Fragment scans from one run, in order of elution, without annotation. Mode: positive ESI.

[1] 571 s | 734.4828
[74.097, 1000];
[147.185, 105];
[183.162, 426];
[185.159, 404]

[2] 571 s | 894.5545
[74.097, 700];
[103.071, 45];
[117.875, 42];
[122.888, 41];
[147.185, 126];
[162.870, 40];
[164.903, 42];
[183.162, 1000];
[185.160, 284];
[220.052, 97];
[220.078, 115];
[292.228, 58];
[292.784, 42];
[294.225, 63];
[401.293, 138];
[403.290, 246];
[405.286, 63];
[508.098, 45]

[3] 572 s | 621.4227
[74.097, 1000];
[147.186, 94];
[183.162, 571];
[185.159, 131]

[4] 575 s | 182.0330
[58.954, 81];
[99.980, 255];
[117.991, 916];
[136.001, 1000];
[141.006, 101];
[159.017, 186]

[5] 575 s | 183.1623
[56.943, 53];
[57.071, 122];
[72.938, 215];
[74.097, 1000];
[90.948, 71];
[105.034, 81];
[113.964, 519];
[118.968, 76];
[118.992, 112];
[131.974, 257];
[136.001, 65];
[137.002, 139];
[141.959, 81];
[148.977, 46];
[155.085, 49];
[155.975, 65];
[159.969, 106];
[168.093, 55];
[177.956, 40]

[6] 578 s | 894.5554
[74.097, 719];
[147.185, 94];
[183.162, 1000];
[185.160, 357];
[203.768, 57];
[292.230, 68];
[401.293, 141];
[403.290, 170];
[585.782, 53];
[818.099, 50];
[846.562, 55]

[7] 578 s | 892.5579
[74.097, 736];
[147.186, 110];
[183.162, 1000];
[185.159, 115];
[251.750, 51];
[292.227, 80];
[294.226, 57];
[298.911, 58];
[308.040, 50];
[332.331, 48];
[401.294, 183];
[403.290, 174];
[425.835, 48];
[433.366, 53];
[455.911, 50]

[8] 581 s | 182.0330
[58.954, 127];
[99.980, 219];
[117.991, 926];
[136.001, 1000];
[141.006, 90];
[159.017, 199]

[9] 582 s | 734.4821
[74.097, 1000];
[147.186, 119];
[183.163, 461];
[185.159, 478];
[294.225, 46]

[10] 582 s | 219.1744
[57.070, 87];
[66.981, 55];
[93.070, 76];
[95.086, 90];
[105.070, 81];
[107.085, 89];
[109.101, 87];
[119.086, 86];
[121.101, 111];
[131.085, 117];
[145.100, 72];
[149.132, 105];
[159.116, 176];
[161.132, 100];
[163.075, 67];
[173.132, 199];
[177.127, 103];
[201.127, 182];
[203.143, 172];
[219.171, 1000]

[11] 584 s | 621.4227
[74.097, 1000];
[147.185, 101];
[183.162, 558];
[185.159, 127]

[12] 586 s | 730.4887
[74.097, 1000];
[147.186, 139];
[183.162, 845];
[185.159, 178];
[217.984, 62];
[292.226, 42]

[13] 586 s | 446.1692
[57.071, 127];
[61.969, 41];
[74.097, 1000];
[143.968, 43];
[377.167, 66];
[395.376, 47]

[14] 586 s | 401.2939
[74.097, 1000];
[80.948, 47];
[183.162, 128];
[343.130, 159];
[401.289, 191]

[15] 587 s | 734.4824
[74.097, 1000];
[147.186, 122];
[183.162, 456];
[185.159, 460];
[294.225, 54]

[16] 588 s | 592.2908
[57.070, 124];
[74.097, 1000];
[90.134, 40];
[90.783, 43];
[219.161, 192]

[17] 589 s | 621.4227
[74.097, 1000];
[147.186, 109];
[183.162, 532];
[185.159, 123];
[217.972, 76];
[621.418, 111]

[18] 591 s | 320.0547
[55.055, 48];
[133.916, 45];
[206.105, 106];
[297.191, 86];
[305.031, 69];
[315.201, 125];
[320.055, 1000]

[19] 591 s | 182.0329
[58.954, 115];
[99.980, 226];
[117.991, 929];
[136.001, 1000];
[141.007, 83];
[159.017, 156]

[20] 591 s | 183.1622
[56.943, 120];
[57.071, 146];
[72.938, 323];
[74.097, 1000];
[90.948, 150];
[95.086, 44];
[97.969, 80];
[105.034, 78];
[113.964, 729];
[118.967, 53];
[118.992, 83];
[131.974, 336];
[136.002, 43];
[137.002, 125];
[141.958, 119];
[147.117, 42];
[148.977, 68];
[155.974, 55];
[159.969, 233];
[168.093, 53];
[177.955, 41]

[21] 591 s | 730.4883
[74.097, 1000];
[147.185, 134];
[183.162, 786];
[185.159, 153];
[292.227, 41]

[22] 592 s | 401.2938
[74.097, 1000];
[147.185, 43];
[183.162, 101];
[196.169, 43];
[343.132, 127]

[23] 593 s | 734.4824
[74.097, 1000];
[147.185, 130];
[183.162, 515];
[185.159, 497];
[219.913, 64]

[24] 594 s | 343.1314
[69.071, 71];
[73.996, 48];
[74.097, 52];
[81.070, 81];
[84.962, 43];
[95.086, 63];
[167.202, 55];
[220.764, 51];
[343.131, 1000]

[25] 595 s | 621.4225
[74.097, 1000];
[147.186, 105];
[183.162, 527];
[185.159, 124]

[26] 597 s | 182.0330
[58.954, 137];
[99.980, 226];
[117.991, 853];
[136.001, 1000];
[141.007, 123];
[159.017, 182]

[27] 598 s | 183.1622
[56.943, 127];
[57.071, 113];
[72.938, 275];
[74.097, 1000];
[90.948, 151];
[95.086, 46];
[97.969, 57];
[102.948, 50];
[105.034, 40];
[113.964, 881];
[118.968, 71];
[118.992, 79];
[131.974, 344];
[136.002, 49];
[137.002, 127];
[141.958, 97];
[148.977, 53];
[154.991, 54];
[155.086, 44];
[155.975, 51];
[159.969, 260]

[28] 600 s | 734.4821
[57.071, 41];
[74.097, 1000];
[147.185, 95];
[183.162, 418];
[185.159, 372];
[221.801, 88]

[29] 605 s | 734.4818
[74.097, 1000];
[147.185, 91];
[183.162, 438];
[185.159, 393]

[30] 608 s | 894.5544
[74.097, 973];
[147.186, 107];
[183.162, 1000];
[185.159, 310];
[289.982, 51];
[292.228, 109];
[303.340, 54];
[401.293, 129];
[403.289, 165];
[506.651, 51];
[786.477, 58]

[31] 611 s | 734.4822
[74.097, 1000];
[147.186, 133];
[183.163, 466];
[185.159, 464]

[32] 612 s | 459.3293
[50.002, 44];
[51.036, 65];
[51.038, 61];
[63.090, 42];
[67.017, 43];
[74.097, 291];
[78.963, 42];
[95.086, 41];
[98.098, 45];
[218.783, 153];
[218.808, 99];
[265.124, 47];
[303.322, 81];
[459.329, 1000]

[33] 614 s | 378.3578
[57.071, 110];
[74.097, 1000];
[242.990, 142]

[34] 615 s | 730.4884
[74.097, 1000];
[147.186, 144];
[183.162, 845];
[185.159, 196]

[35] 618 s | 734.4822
[74.097, 1000];
[147.186, 113];
[183.162, 483];
[185.159, 502];
[294.226, 42];
[303.332, 60]

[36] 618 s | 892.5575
[74.097, 615];
[147.186, 151];
[183.162, 1000];
[185.159, 154];
[292.227, 71];
[303.331, 64];
[401.293, 249];
[403.291, 106]

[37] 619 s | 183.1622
[56.943, 108];
[57.071, 123];
[71.013, 45];
[72.938, 249];
[74.097, 1000];
[90.948, 149];
[97.969, 49];
[113.964, 641];
[118.991, 56];
[131.974, 334];
[137.002, 87];
[141.959, 102];
[154.990, 41];
[155.974, 62];
[159.969, 163]

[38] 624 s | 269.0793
[142.939, 1000];
[213.128, 45];
[251.143, 47];
[269.080, 479]

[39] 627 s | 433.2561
[74.097, 105];
[80.948, 95];
[137.060, 33];
[148.809, 38];
[231.270, 36];
[303.320, 73];
[303.355, 43];
[433.253, 1000]

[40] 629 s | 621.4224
[74.097, 1000];
[147.186, 124];
[183.162, 568];
[185.159, 156];
[217.795, 52]

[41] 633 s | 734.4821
[74.097, 1000];
[147.185, 141];
[183.162, 565];
[185.159, 516];
[294.225, 43]

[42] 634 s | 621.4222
[74.097, 1000];
[147.186, 104];
[183.162, 548];
[185.159, 129]

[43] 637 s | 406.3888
[57.071, 83];
[74.097, 1000];
[75.100, 41];
[80.949, 105]

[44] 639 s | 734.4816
[74.097, 1000];
[147.186, 113];
[183.162, 512];
[185.159, 430];
[294.225, 42];
[303.323, 55]

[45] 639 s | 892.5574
[74.097, 796];
[147.185, 162];
[183.162, 1000];
[185.159, 137];
[292.228, 89];
[401.293, 202];
[403.293, 159];
[717.605, 46]

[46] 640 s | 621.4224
[74.097, 1000];
[147.186, 98];
[183.162, 522];
[185.159, 134]

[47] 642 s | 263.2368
[57.071, 192];
[67.055, 723];
[69.070, 179];
[79.055, 145];
[80.948, 279];
[81.070, 880];
[83.086, 186];
[93.070, 204];
[95.086, 1000];
[97.102, 107];
[107.086, 163];
[109.102, 542];
[119.086, 131];
[121.101, 210];
[123.117, 292];
[133.102, 200];
[135.117, 106];
[137.132, 119];
[147.117, 159];
[161.133, 134];
[245.227, 253];
[263.236, 575]

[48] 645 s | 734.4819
[74.097, 1000];
[147.185, 120];
[183.162, 526];
[185.159, 480];
[294.225, 46]

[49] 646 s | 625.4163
[74.097, 1000];
[147.185, 87];
[183.162, 243];
[185.159, 357]

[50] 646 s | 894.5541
[74.097, 1000];
[147.186, 163];
[183.162, 998];
[185.159, 367];
[292.227, 73];
[294.224, 50];
[303.334, 76];
[401.292, 152];
[403.291, 241];
[405.288, 47]

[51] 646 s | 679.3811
[57.071, 44];
[74.097, 1000];
[132.055, 444];
[134.052, 73];
[183.162, 122];
[205.144, 80];
[241.121, 81];
[243.118, 41];
[303.327, 60];
[352.181, 41]

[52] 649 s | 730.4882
[74.097, 1000];
[147.186, 151];
[183.162, 919];
[185.159, 188];
[292.228, 49]

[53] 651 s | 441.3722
[57.071, 53];
[74.097, 1000];
[217.207, 204];
[304.261, 120]

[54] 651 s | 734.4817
[74.097, 1000];
[147.186, 127];
[183.162, 483];
[185.159, 450]

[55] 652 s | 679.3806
[74.097, 1000];
[96.079, 48];
[132.055, 525];
[134.052, 91];
[183.162, 129];
[205.144, 75];
[241.121, 71];
[304.262, 56]

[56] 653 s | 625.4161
[74.097, 1000];
[75.100, 52];
[147.186, 91];
[183.162, 237];
[185.159, 356]

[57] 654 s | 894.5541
[74.097, 761];
[147.186, 191];
[183.162, 1000];
[185.159, 338];
[292.227, 76];
[294.224, 60];
[401.294, 150];
[403.291, 261]

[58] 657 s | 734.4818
[74.097, 1000];
[147.186, 126];
[183.162, 528];
[185.159, 466]

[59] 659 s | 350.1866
[74.097, 1000];
[80.948, 86];
[96.079, 207];
[132.055, 729];
[218.872, 120]

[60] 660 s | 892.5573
[74.097, 733];
[147.186, 153];
[183.162, 1000];
[185.159, 114];
[292.228, 82];
[303.332, 63];
[401.294, 257];
[403.291, 171]

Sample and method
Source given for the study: environmental samples
Mass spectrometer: Q Exactive
Sample: material: seawater dissolved organic matter (PPL extract); method: LC-MS/MS positive mode, Q Exactive; setting: CTD cast seawater
Study: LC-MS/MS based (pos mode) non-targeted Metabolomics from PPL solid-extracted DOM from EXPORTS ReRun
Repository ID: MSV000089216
